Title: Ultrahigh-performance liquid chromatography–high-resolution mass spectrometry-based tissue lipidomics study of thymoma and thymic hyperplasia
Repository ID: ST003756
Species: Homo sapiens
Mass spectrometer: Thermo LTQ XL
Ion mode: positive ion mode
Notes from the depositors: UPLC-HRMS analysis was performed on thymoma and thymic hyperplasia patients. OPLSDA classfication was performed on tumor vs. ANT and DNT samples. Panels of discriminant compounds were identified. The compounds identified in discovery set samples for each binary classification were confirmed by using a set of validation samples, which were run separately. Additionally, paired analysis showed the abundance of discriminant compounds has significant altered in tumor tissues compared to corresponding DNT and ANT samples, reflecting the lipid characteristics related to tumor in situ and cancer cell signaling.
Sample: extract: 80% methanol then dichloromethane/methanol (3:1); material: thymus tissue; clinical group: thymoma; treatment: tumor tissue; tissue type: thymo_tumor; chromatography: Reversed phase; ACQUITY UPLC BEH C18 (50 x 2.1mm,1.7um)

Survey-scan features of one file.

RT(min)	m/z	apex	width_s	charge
8.96	760.857	2.0e4	20	3
8.96	760.213	1.5e4	15	-
8.96	759.584	1.5e4	19	-
8.98	761.527	5.4e4	23	-
8.98	760.731	3.2e4	23	1
8.98	761.460	2.9e4	9	-
8.98	198.723	2.6e4	4	-
8.98	760.407	2.5e4	19	3
8.98	760.272	2.2e4	13	-
8.98	760.836	2.0e4	11	3
8.98	761.000	1.9e4	16	-
8.98	760.232	1.9e4	14	-
8.98	761.812	1.5e4	16	-
8.98	761.779	1.4e4	8	-
8.98	819.567	1.2e4	9	-
8.99	760.666	7.9e4	18	1
8.99	761.636	6.5e4	18	-
8.99	810.755	2.9e4	20	-
8.99	761.475	2.6e4	19	-
8.99	760.975	1.4e4	21	-
8.99	761.324	1.2e4	6	-
9.01	634.539	7.6e4	26	1
9.01	760.489	7.2e4	21	1
9.01	760.694	5.5e4	18	1
9.01	760.713	5.0e4	15	1
9.01	810.489	5.0e4	19	1
9.01	760.890	3.2e4	12	-
9.01	810.736	3.0e4	19	-
9.01	760.287	2.4e4	22	1
9.01	821.620	2.2e4	18	-
9.01	760.945	2.1e4	21	-
9.01	810.936	2.0e4	19	-
9.01	761.420	2.0e4	19	-
9.01	760.263	1.8e4	23	2
9.01	760.185	1.3e4	11	-
9.01	810.255	1.2e4	7	-
9.02	761.643	4.6e4	15	-
9.02	564.532	2.6e4	12	-
9.02	760.864	2.4e4	14	2
9.02	760.933	1.7e4	23	2
9.02	760.876	1.7e4	7	2
9.02	810.328	1.4e4	19	-
9.04	760.456	4.4e4	22	-
9.04	761.504	3.7e4	12	1
9.04	811.687	2.8e4	17	-
9.04	196.251	2.7e4	19	-
9.04	202.903	2.6e4	23	-
9.04	174.578	2.5e4	13	-
9.04	810.414	2.5e4	7	-
9.04	761.060	1.9e4	16	-
9.04	761.188	1.8e4	21	3
9.04	810.867	1.7e4	5	-
9.04	196.370	1.5e4	17	-
9.05	760.540	1.1e5	11	-
9.05	811.566	1.0e5	20	-
9.05	810.511	5.2e4	10	1
9.05	810.466	4.2e4	16	1
9.05	273.493	3.6e4	32	-
9.05	198.722	3.0e4	10	-
9.05	760.820	2.3e4	23	-
9.05	762.627	2.1e4	14	-
9.05	618.029	1.9e4	7	-
9.05	810.294	1.8e4	13	-
9.05	810.317	1.6e4	19	-
9.05	706.573	1.5e4	19	-
9.05	241.420	1.4e4	7	-
9.05	196.382	1.3e4	20	-
9.07	769.554	4.3e4	19	-
9.07	174.467	2.4e4	11	-
9.07	761.424	1.8e4	6	-
9.07	965.669	1.7e4	7	-
9.07	761.748	1.4e4	11	-
9.08	202.652	5.1e4	22	-
9.08	196.840	5.0e4	28	-
9.08	811.492	2.2e4	12	-
9.08	810.354	2.0e4	14	-
9.08	761.463	1.8e4	11	-
9.08	730.538	1.8e4	11	-
9.08	810.884	1.6e4	11	-
9.08	811.427	1.6e4	4	3
9.08	810.341	1.4e4	6	-
9.08	837.642	1.4e4	13	-
9.10	839.621	4.6e4	18	-
9.10	811.516	3.2e4	15	-
9.10	198.717	3.1e4	5	-
9.10	772.610	2.0e4	24	-
9.10	202.778	1.4e4	15	-
9.10	810.900	1.2e4	12	-
9.11	768.551	1.0e5	19	-
9.11	814.607	6.6e4	16	1
9.11	810.719	4.2e4	14	-
9.11	810.473	3.6e4	11	-
9.11	811.741	1.4e4	19	-
9.11	890.654	1.3e4	19	-
9.13	810.673	8.9e4	16	1
9.13	810.694	6.4e4	11	1
9.13	810.366	2.4e4	5	-
9.13	810.421	2.4e4	18	-
9.13	810.840	2.2e4	5	-
9.13	720.553	2.0e4	18	-
9.13	761.725	2.0e4	19	-
9.13	760.876	1.4e4	8	-
9.14	760.657	8.6e4	26	-
9.14	810.525	7.9e4	10	1
9.14	810.513	7.6e4	9	-
9.14	810.792	2.9e4	14	-
9.14	810.402	2.3e4	11	3
9.14	794.865	2.2e4	25	-
9.14	787.671	2.0e4	4	-
9.14	811.751	1.5e4	5	-
9.14	770.556	1.3e4	13	-
9.14	1142.274	1.2e4	13	-
9.16	810.500	4.5e4	14	1
9.16	757.622	3.9e4	19	1
9.16	811.718	2.3e4	19	-
9.16	760.351	1.9e4	8	-
9.16	810.855	1.7e4	15	-
9.16	810.208	1.3e4	9	-
9.17	783.636	1.0e5	13	1
9.17	810.377	2.4e4	19	2
9.18	786.641	1.3e5	5	-
9.18	811.649	8.7e4	14	-
9.18	786.550	7.9e4	9	1
9.18	760.652	6.8e4	7	-
9.18	196.841	4.8e4	9	-
9.18	832.578	2.2e4	19	1
9.18	760.893	1.7e4	14	-
9.18	836.576	1.6e4	16	-
9.18	786.338	1.5e4	6	-
9.18	786.357	1.4e4	9	-
9.18	710.570	1.3e4	11	-
9.20	810.539	8.8e4	19	1
9.20	810.541	4.4e4	7	-
9.20	811.535	4.0e4	18	-
9.20	810.390	2.5e4	19	-
9.20	199.619	1.6e4	21	-
9.20	760.340	1.3e4	10	-
9.20	762.543	1.3e4	7	-
9.21	811.663	3.7e4	4	-
9.21	789.626	2.6e4	4	-
9.23	798.625	2.5e4	19	-
9.23	193.360	1.4e4	22	-
9.24	811.641	7.8e4	6	-
9.24	810.439	2.2e4	20	-
9.24	760.702	1.9e4	10	-
9.24	810.481	1.7e4	7	-
9.24	760.478	1.6e4	9	-
9.24	810.276	1.5e4	11	-
9.26	863.631	7.1e4	14	1
9.26	732.553	2.1e4	14	1
9.26	808.619	1.3e4	8	-
9.27	932.618	1.0e5	12	1
9.27	782.605	5.3e4	11	1
9.27	810.524	3.7e4	6	-
9.27	788.546	2.5e4	12	-
9.27	813.583	2.5e4	15	-
9.27	724.527	1.6e4	17	-
9.27	771.571	1.4e4	17	-
9.27	610.182	1.3e4	11	-
9.29	196.837	4.1e4	4	-
9.29	818.600	3.6e4	14	1
9.29	787.702	2.1e4	13	-
9.29	746.570	1.9e4	12	1
9.29	429.184	1.5e4	4	-
9.30	810.705	2.0e4	4	-
9.30	888.645	1.9e4	26	-
9.30	815.575	1.8e4	15	-
9.30	784.587	1.7e4	20	-
9.32	794.602	8.8e4	11	1
9.32	906.602	3.5e4	10	1
9.32	761.543	2.2e4	4	-
9.32	770.569	2.2e4	14	-
9.32	813.646	1.8e4	8	-
9.32	812.680	1.6e4	22	-
9.32	111.091	1.6e4	12	-
9.33	786.553	9.2e4	4	1
9.33	823.635	1.7e4	15	-
9.33	760.675	1.6e4	7	-
9.35	776.559	4.7e4	11	1
9.36	196.842	3.1e4	4	-
9.36	760.639	2.4e4	4	1
9.38	812.648	4.4e4	13	1
9.38	813.589	2.2e4	8	-
9.38	821.580	2.0e4	22	-
9.39	787.767	2.2e4	8	-
9.41	726.542	1.1e5	17	1
9.41	786.723	7.9e4	13	1
9.41	174.691	4.6e4	3	-
9.41	787.473	3.3e4	7	-
9.41	783.645	1.6e4	9	-
9.41	787.409	1.2e4	12	-
9.42	788.566	4.8e4	16	1
9.42	789.627	4.3e4	20	-
9.42	786.338	3.2e4	19	-
9.42	786.864	3.0e4	22	1
9.42	788.543	2.5e4	12	-
9.42	786.188	1.9e4	19	-
9.42	812.549	1.9e4	39	-
9.42	116.070	1.7e4	8	-
9.42	787.352	1.5e4	16	-
9.42	787.007	1.4e4	20	-
9.44	786.312	3.3e4	18	2
9.44	787.895	1.9e4	11	-
9.44	786.113	1.5e4	20	-
9.44	788.163	1.4e4	8	3
9.44	791.609	1.4e4	20	-
9.44	789.204	1.3e4	9	-
9.44	788.095	1.2e4	8	-
9.45	786.741	6.3e4	12	1
9.45	786.473	5.4e4	20	3
9.45	786.420	4.9e4	17	1
9.45	786.440	4.6e4	15	3
9.45	786.319	3.0e4	15	2
9.45	198.715	2.8e4	10	-
9.45	786.070	2.0e4	13	3
9.45	794.849	1.9e4	5	-
9.45	786.151	1.8e4	17	-
9.45	787.819	1.8e4	9	-
9.45	787.240	1.7e4	25	-
9.45	787.033	1.6e4	13	1
9.45	787.286	1.6e4	18	-
9.47	786.355	3.9e4	14	2
9.47	786.255	3.1e4	16	1
9.47	786.953	3.1e4	9	2
9.47	786.833	2.8e4	24	2
9.47	787.810	2.4e4	17	1
9.47	786.091	2.0e4	10	-
9.47	788.849	1.7e4	19	-
9.47	787.077	1.7e4	12	-
9.47	789.151	1.6e4	13	3
9.47	787.855	1.6e4	15	2
9.47	788.944	1.4e4	12	-
9.47	788.934	1.3e4	9	-
9.47	798.088	1.3e4	21	-
9.47	788.000	1.3e4	14	2
9.48	786.698	9.9e4	16	-
9.48	787.660	9.2e4	15	1
9.48	786.483	8.3e4	22	1
9.48	787.513	5.3e4	8	1
9.48	786.263	3.1e4	15	2
9.48	789.143	1.9e4	7	-
9.48	787.848	1.7e4	21	2
9.48	787.328	1.6e4	9	2
9.48	788.922	1.6e4	9	3
9.48	785.948	1.2e4	16	3
9.50	788.639	5.5e4	11	-
9.50	196.836	5.0e4	5	-
9.50	787.716	4.7e4	18	1
9.50	786.371	3.6e4	18	-
9.50	786.303	3.2e4	20	2
9.50	786.288	2.9e4	18	2
9.50	786.938	2.6e4	23	2
9.50	786.230	2.4e4	17	-
9.50	174.914	2.3e4	13	-
9.50	198.713	2.3e4	13	-
9.50	787.788	2.3e4	20	2
9.50	786.129	2.0e4	5	-
9.50	780.607	1.9e4	13	-
9.50	787.014	1.9e4	12	3
9.50	786.052	1.9e4	20	-
9.50	792.666	1.7e4	18	-
9.50	787.984	1.6e4	12	-
9.50	618.036	1.5e4	13	-
9.50	780.235	1.4e4	22	-
9.50	788.762	1.3e4	12	2
9.50	789.497	1.3e4	14	-
9.50	788.217	1.3e4	8	-
9.51	196.778	4.5e4	18	-
9.51	196.903	3.2e4	28	-
9.51	902.566	2.2e4	21	-
9.51	786.889	2.1e4	26	1
9.51	786.205	2.0e4	19	-
9.51	786.143	1.9e4	15	-
9.51	788.696	1.9e4	13	-
9.51	786.171	1.7e4	24	-
9.51	965.679	1.6e4	13	-
9.51	786.036	1.5e4	14	-
9.51	787.833	1.5e4	11	-
9.51	790.176	1.3e4	21	-
9.53	196.652	7.5e4	27	2
9.53	786.363	4.3e4	12	1
9.53	787.744	3.3e4	18	1
9.53	786.845	3.0e4	26	2
9.53	785.604	2.7e4	19	2
9.53	786.328	2.6e4	20	1
9.53	786.196	2.6e4	18	1
9.53	786.898	2.4e4	19	1
9.53	786.926	2.4e4	21	2
9.53	786.994	2.3e4	12	1
9.53	786.221	2.0e4	18	-
9.53	787.933	1.8e4	11	-
9.53	786.011	1.7e4	14	3
9.53	812.561	1.6e4	5	-
9.53	787.046	1.5e4	17	3
9.53	793.046	1.4e4	20	-
9.53	789.117	1.4e4	6	-
9.53	808.593	1.3e4	4	-
9.54	786.448	6.0e4	19	1
9.54	787.754	3.5e4	17	1
9.54	786.271	3.1e4	20	-
9.54	786.878	2.7e4	21	3
9.54	786.213	2.3e4	19	-
9.54	786.907	2.2e4	17	2
9.54	787.121	2.0e4	13	3
9.54	787.958	1.9e4	4	3
9.54	786.130	1.9e4	9	-
9.54	789.326	1.7e4	6	-
9.54	788.909	1.7e4	16	-
9.54	786.079	1.7e4	19	-
9.54	787.023	1.6e4	17	3
9.54	786.061	1.4e4	19	-
9.55	786.508	1.2e5	18	1
9.55	786.785	3.5e4	21	-
9.55	789.028	1.4e4	12	3
9.55	785.907	1.4e4	8	3
9.55	789.376	1.3e4	9	-
9.55	788.862	1.3e4	14	2
9.57	786.711	8.8e4	21	-
9.57	786.823	4.3e4	12	1
9.57	788.651	3.9e4	13	-
9.57	756.553	2.4e4	13	-
9.57	787.799	2.2e4	8	1
9.57	787.147	1.7e4	11	1
9.57	797.588	1.6e4	17	-
9.57	787.372	1.4e4	18	2
9.58	787.704	4.9e4	18	-
9.58	786.920	2.7e4	20	1
9.58	787.774	2.4e4	8	-
9.58	786.960	2.4e4	18	-
9.58	692.520	2.2e4	6	-
9.58	787.078	2.0e4	9	1
9.58	785.985	1.7e4	19	-
9.58	282.278	1.7e4	5	-
9.58	786.159	1.6e4	19	1
9.58	787.273	1.5e4	6	-
9.58	788.044	1.4e4	14	3
9.58	785.937	1.4e4	7	-
9.58	785.868	1.4e4	13	-
9.58	822.081	1.4e4	16	-
9.58	785.892	1.4e4	12	-
9.58	786.120	1.2e4	20	-
9.60	786.980	2.4e4	20	-
9.60	750.588	1.7e4	27	-
9.60	788.968	1.3e4	8	-
9.61	564.544	1.2e5	36	1
9.61	786.499	8.2e4	20	1
9.61	824.612	3.1e4	29	-
9.61	786.245	2.5e4	16	-
9.61	429.184	1.6e4	9	-
9.61	786.969	1.5e4	18	-
9.61	618.023	1.5e4	7	-
9.61	824.552	1.4e4	28	-
9.63	786.515	9.4e4	19	-
9.63	786.429	4.9e4	5	-
9.63	810.651	3.7e4	25	1
9.63	719.557	1.4e4	4	-
9.63	757.557	1.3e4	14	-
9.64	786.338	2.0e4	7	-
9.64	787.872	1.5e4	18	-
9.66	786.688	9.1e4	20	-
9.66	786.388	3.5e4	4	-
9.66	198.721	2.8e4	12	-
9.66	787.480	2.7e4	9	-
9.66	787.758	2.5e4	8	-
9.66	786.371	2.5e4	9	-
9.66	764.558	1.9e4	11	1
9.66	788.699	1.5e4	11	-
9.66	787.403	1.4e4	10	-
9.66	787.791	1.4e4	8	-
9.67	196.842	3.6e4	5	-
9.67	662.561	1.9e4	13	-
9.69	540.533	8.1e4	15	1
9.69	794.583	3.0e4	7	-
9.69	746.572	2.0e4	16	-
9.69	825.615	1.6e4	25	-
9.70	809.648	8.5e4	22	-
9.70	728.602	4.4e4	12	1
9.70	796.633	1.8e4	4	-
9.70	846.634	1.7e4	9	-
9.70	172.797	1.6e4	10	-
9.70	577.482	1.3e4	17	-
9.72	661.557	6.0e4	18	-
9.73	768.512	7.6e4	10	1
9.73	786.669	6.3e4	8	-
9.73	750.601	3.6e4	19	-
9.73	787.550	3.3e4	6	-
9.73	768.408	1.6e4	9	-
9.73	194.377	1.4e4	15	-
9.73	172.685	1.2e4	15	-
9.75	721.546	1.6e4	20	-
9.76	196.839	3.7e4	6	-
9.76	768.458	2.3e4	18	1
9.76	628.517	2.1e4	21	-
9.76	769.476	1.8e4	13	-
9.76	758.605	1.7e4	12	-
9.78	768.645	3.0e4	18	-
9.78	768.450	2.5e4	18	1
9.78	751.604	1.8e4	15	-
9.78	769.658	1.3e4	11	-
9.78	747.573	1.3e4	13	-
